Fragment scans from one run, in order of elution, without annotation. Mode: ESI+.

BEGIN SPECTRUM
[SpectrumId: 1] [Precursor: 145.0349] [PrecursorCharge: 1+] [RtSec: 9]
# Mass  Relative intensity %
122.0190  100
121.9659  33
84.9596  23
97.0074  9
126.9554  7
102.9701  4
62.9294  3
END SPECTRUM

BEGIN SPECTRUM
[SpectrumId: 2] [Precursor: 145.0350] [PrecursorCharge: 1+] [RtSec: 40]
# Mass  Relative intensity %
122.0189  100
121.9659  20
84.9596  20
98.0965  9
97.0076  7
126.0367  4
72.0808  4
104.0085  3
62.9297  3
END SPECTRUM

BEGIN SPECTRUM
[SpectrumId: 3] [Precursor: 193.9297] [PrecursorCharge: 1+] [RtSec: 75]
# Mass  Relative intensity %
135.0437  100
188.9242  50
193.9297  36
58.0655  26
170.9138  22
107.0490  3
84.9595  3
184.9304  2
END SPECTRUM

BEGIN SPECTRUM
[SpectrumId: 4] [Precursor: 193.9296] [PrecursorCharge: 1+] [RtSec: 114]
# Mass  Relative intensity %
135.0438  100
58.0654  29
188.9241  22
193.9296  15
170.9138  4
107.0487  2
END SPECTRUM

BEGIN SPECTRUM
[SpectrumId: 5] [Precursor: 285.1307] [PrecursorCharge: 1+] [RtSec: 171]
# Mass  Relative intensity %
285.1302  100
225.1120  28
266.1389  27
253.7587  7
208.8569  6
232.2275  6
91.0542  5
223.9306  5
220.9972  5
END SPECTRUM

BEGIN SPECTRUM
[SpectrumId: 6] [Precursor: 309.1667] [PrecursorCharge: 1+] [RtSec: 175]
# Mass  Relative intensity %
309.1658  100
291.1956  3
81.0697  3
83.0489  2
107.0857  2
269.0830  2
99.0800  2
85.0646  2
84.0806  1
135.0792  1
END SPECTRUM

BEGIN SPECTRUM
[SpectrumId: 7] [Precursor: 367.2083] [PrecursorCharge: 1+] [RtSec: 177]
# Mass  Relative intensity %
367.2090  100
286.1439  3
308.8985  2
282.7244  2
279.0579  2
66.8947  2
74.0996  1
END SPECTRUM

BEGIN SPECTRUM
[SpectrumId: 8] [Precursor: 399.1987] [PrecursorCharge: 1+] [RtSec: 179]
# Mass  Relative intensity %
399.1994  100
311.1433  11
259.0811  10
381.1920  6
395.1713  6
53.0480  5
66.0953  5
53.0734  4
END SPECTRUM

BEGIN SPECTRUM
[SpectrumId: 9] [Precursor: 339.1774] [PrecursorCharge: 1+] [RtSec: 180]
# Mass  Relative intensity %
339.1761  100
84.0808  9
72.0810  7
321.1643  7
255.7976  6
171.2216  5
223.1566  5
END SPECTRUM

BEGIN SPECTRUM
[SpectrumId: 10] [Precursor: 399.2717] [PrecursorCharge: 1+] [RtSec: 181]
# Mass  Relative intensity %
399.2715  100
381.1889  3
259.0831  3
217.8907  3
150.9017  2
182.8969  2
110.9145  2
67.0577  2
53.9609  2
END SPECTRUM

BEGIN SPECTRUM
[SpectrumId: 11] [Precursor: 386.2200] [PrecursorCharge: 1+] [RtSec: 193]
# Mass  Relative intensity %
386.2227  100
325.0895  10
58.9255  7
END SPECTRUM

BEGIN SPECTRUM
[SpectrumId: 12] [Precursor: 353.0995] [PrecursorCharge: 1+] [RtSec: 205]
# Mass  Relative intensity %
353.0993  100
110.0711  3
84.0807  3
100.9253  2
144.0756  2
172.0058  2
219.8419  2
64.0754  2
END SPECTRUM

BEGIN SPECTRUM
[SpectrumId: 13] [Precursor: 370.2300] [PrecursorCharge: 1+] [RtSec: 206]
# Mass  Relative intensity %
370.2273  100
366.9314  3
267.2485  3
306.1176  3
216.1128  3
54.9186  2
END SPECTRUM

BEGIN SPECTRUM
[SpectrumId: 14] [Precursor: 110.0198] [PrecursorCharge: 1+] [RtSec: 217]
# Mass  Relative intensity %
87.0040  100
77.9989  15
67.0545  9
96.0092  9
72.9373  8
90.9476  4
81.0699  4
86.0062  2
END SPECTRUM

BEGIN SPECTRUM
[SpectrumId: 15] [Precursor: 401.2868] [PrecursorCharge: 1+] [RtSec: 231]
# Mass  Relative intensity %
401.2914  100
260.0878  4
91.9134  4
283.8326  3
END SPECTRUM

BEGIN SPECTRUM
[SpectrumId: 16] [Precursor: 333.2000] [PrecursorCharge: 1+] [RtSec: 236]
# Mass  Relative intensity %
233.2483  100
302.3270  92
84.0961  80
END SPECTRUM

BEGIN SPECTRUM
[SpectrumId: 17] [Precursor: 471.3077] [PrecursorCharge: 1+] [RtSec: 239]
# Mass  Relative intensity %
471.3068  100
84.0809  11
91.9121  8
465.9254  6
119.0845  6
95.0855  6
280.0391  6
137.8229  5
75.9692  5
END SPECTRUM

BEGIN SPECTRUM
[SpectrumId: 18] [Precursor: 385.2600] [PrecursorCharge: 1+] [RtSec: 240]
# Mass  Relative intensity %
385.2549  100
109.1012  7
125.0951  6
121.9951  6
60.9658  5
END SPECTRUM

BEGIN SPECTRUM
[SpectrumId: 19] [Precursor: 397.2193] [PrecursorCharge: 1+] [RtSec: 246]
# Mass  Relative intensity %
397.2157  100
325.1637  13
91.9109  4
84.0808  3
53.9358  3
END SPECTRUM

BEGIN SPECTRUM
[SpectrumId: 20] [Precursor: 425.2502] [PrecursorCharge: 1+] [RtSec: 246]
# Mass  Relative intensity %
425.2514  100
166.1566  7
293.3484  6
137.0961  6
147.8161  6
175.0519  6
82.8785  6
121.1585  5
62.9947  5
END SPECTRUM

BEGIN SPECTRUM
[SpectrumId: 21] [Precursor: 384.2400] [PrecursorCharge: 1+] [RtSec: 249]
# Mass  Relative intensity %
384.2425  100
162.1798  5
320.1693  5
236.9008  5
65.0368  4
END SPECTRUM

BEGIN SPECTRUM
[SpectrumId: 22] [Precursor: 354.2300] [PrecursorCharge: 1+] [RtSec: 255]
# Mass  Relative intensity %
354.2351  100
97.1011  30
133.1010  22
125.0954  20
81.0700  19
197.8747  18
169.1287  18
147.1162  18
105.0697  17
69.0334  17
196.0318  16
90.0872  16
101.9261  16
67.0541  16
83.0856  16
61.0398  15
51.0248  12
END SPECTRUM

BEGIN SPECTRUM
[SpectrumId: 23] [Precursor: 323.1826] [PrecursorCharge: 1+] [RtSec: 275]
# Mass  Relative intensity %
323.1820  100
290.2106  10
81.0699  4
203.1849  3
239.7745  3
END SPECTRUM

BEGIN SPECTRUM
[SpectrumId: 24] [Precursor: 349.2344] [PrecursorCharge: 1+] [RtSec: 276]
# Mass  Relative intensity %
349.2351  100
50.0136  5
END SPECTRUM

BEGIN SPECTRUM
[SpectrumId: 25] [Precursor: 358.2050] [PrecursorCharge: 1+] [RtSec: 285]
# Mass  Relative intensity %
335.1886  100
317.1781  48
353.1991  11
336.1936  6
318.1823  3
358.2074  3
56.9652  2
333.1756  2
END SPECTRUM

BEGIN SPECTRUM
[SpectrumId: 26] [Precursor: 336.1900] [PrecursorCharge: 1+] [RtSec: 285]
# Mass  Relative intensity %
317.1780  100
336.1913  87
318.1813  43
169.1019  13
323.2017  12
END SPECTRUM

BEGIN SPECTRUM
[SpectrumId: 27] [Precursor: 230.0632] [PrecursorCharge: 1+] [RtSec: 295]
# Mass  Relative intensity %
230.0632  100
84.9598  16
192.9106  13
210.9207  4
189.0365  4
174.9003  4
145.0651  3
173.1325  3
158.0541  2
204.9413  2
219.9163  2
54.9843  2
50.8978  2
END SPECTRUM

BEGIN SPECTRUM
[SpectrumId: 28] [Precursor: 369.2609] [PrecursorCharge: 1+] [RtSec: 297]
# Mass  Relative intensity %
369.2612  100
329.0899  4
171.8761  3
171.0030  3
73.0163  3
END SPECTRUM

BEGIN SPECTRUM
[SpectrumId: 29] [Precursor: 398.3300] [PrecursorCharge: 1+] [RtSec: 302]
# Mass  Relative intensity %
398.3254  100
102.0915  7
91.9109  7
73.0286  5
81.0704  4
180.0282  4
69.9171  3
END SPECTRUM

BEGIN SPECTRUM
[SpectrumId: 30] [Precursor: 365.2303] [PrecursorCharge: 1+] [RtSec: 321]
# Mass  Relative intensity %
365.2280  100
333.2050  15
315.1971  12
72.9101  7
86.9517  7
END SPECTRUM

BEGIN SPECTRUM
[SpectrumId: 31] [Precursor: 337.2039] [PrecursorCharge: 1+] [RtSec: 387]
# Mass  Relative intensity %
337.2046  100
319.1938  20
99.3199  3
134.6913  3
61.7141  3
73.6514  3
78.9256  2
63.1225  2
50.3956  2
50.6035  2
END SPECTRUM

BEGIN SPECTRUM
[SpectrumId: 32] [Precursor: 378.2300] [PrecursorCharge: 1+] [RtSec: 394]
# Mass  Relative intensity %
337.2043  100
319.1941  43
355.2160  34
317.0901  7
356.2166  7
263.1629  6
END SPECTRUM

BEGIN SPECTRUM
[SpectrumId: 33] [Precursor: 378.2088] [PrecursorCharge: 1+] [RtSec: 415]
# Mass  Relative intensity %
337.1812  100
355.1928  44
335.1670  32
69.4427  6
63.2534  5
84.3789  5
56.6015  5
56.7644  5
END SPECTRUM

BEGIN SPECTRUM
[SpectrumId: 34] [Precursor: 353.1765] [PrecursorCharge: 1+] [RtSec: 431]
# Mass  Relative intensity %
353.1787  100
351.1598  53
72.9373  24
335.1636  16
70.9580  14
91.9123  13
228.1457  13
207.1411  12
104.0262  12
57.9171  9
END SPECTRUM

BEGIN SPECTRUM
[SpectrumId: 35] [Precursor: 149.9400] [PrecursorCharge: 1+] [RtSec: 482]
# Mass  Relative intensity %
90.9032  100
149.9407  74
121.0284  48
133.0751  28
127.9236  21
71.9112  18
52.9964  17
END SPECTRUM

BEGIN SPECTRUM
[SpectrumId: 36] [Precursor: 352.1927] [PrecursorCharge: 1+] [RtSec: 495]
# Mass  Relative intensity %
329.1765  100
347.1872  42
309.1501  34
307.1350  32
311.1646  26
327.1594  19
72.9373  12
330.1779  12
325.1457  5
70.9584  4
311.1349  4
263.0935  3
127.0561  3
293.0589  3
111.9680  3
END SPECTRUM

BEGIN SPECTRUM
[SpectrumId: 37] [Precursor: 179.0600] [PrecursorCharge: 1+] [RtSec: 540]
# Mass  Relative intensity %
156.9690  100
155.9745  70
179.0634  57
138.9587  31
102.9480  28
90.9475  26
72.9372  21
140.9508  21
113.9636  21
133.9529  19
96.9374  18
115.9429  15
137.9636  12
84.9377  11
142.9668  11
116.9718  11
132.9583  11
119.0491  10
114.9479  7
118.9434  5
131.9741  5
146.9737  4
END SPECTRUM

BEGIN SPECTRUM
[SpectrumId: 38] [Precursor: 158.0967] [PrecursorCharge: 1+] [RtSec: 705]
# Mass  Relative intensity %
158.0963  100
135.9816  44
121.9660  12
102.0912  11
90.9764  6
117.9595  4
87.9182  3
113.9364  3
80.0500  3
106.1154  3
END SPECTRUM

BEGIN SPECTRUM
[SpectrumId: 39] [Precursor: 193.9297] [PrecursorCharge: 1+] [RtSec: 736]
# Mass  Relative intensity %
135.0440  100
188.9244  75
193.9299  64
170.9139  43
58.0655  21
141.9701  6
84.9595  6
111.9679  5
129.9783  4
146.9752  4
55.8930  2
END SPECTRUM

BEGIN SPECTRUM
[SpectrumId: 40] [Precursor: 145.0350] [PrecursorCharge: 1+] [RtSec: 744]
# Mass  Relative intensity %
122.0191  100
121.9660  74
84.9598  17
62.9295  10
126.9555  8
103.9554  8
97.0075  6
104.0086  3
END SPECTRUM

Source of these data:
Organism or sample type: Mus musculus
Acquired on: Q Exactive
Sleep: ad libitum
Method: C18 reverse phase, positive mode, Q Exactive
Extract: methanol-water (1:1)
Time: post stress
Treatment: MV
Material: stool
Strain: C57BL/6N
Latitude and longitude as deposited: 42.06 N, 87.67 W
Study: ONR Primary - Stool
